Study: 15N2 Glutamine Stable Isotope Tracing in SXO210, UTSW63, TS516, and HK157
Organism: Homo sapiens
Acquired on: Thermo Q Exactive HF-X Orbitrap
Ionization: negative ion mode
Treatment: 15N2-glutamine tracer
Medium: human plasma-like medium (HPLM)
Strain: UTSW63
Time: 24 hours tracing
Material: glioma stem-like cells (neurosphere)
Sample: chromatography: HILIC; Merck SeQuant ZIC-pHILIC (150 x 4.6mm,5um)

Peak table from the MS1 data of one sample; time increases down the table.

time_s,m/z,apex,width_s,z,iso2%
65,163.061,4.4e5,6,-,-
65,816.576,3.7e5,13,1,-
65,165.041,2.3e5,13,-,-
65,336.327,1.5e5,5,-,-
65,162.982,8.3e4,7,-,-
66,213.018,5.6e5,7,-,-
66,473.282,5.5e5,7,1,-
66,227.033,5.1e5,5,-,-
66,269.248,5.1e5,7,1,-
66,702.508,4.8e5,7,1,-
66,742.539,4.2e5,7,1,-
66,374.244,3.9e5,6,-,-
66,428.873,3.7e5,6,-,-
66,812.545,3.6e5,7,1,-
66,305.248,3.6e5,7,-,-
66,844.607,3.6e5,14,1,-
66,752.560,3.5e5,7,1,19
66,863.566,3.4e5,14,1,-
66,744.555,3.3e5,7,1,-
66,321.174,3.2e5,6,-,-
66,766.539,3.1e5,7,1,-
66,750.545,3.0e5,13,1,-
66,786.529,3.0e5,7,1,-
66,303.233,2.7e5,7,1,-
66,430.870,2.7e5,6,-,-
66,295.137,2.7e5,5,-,-
66,239.059,2.6e5,7,-,-
66,309.153,2.5e5,7,-,-
66,309.174,2.3e5,6,-,-
66,279.163,2.3e5,6,-,-
66,293.180,2.2e5,8,-,-
66,426.876,2.2e5,6,-,-
66,716.524,2.2e5,6,1,-
66,309.280,2.1e5,7,-,-
66,814.561,2.1e5,18,1,-
66,307.264,2.1e5,7,-,-
66,722.513,2.1e5,7,1,-
66,267.233,2.0e5,7,-,-
66,209.085,2.0e5,6,-,-
66,269.131,1.9e5,6,-,-
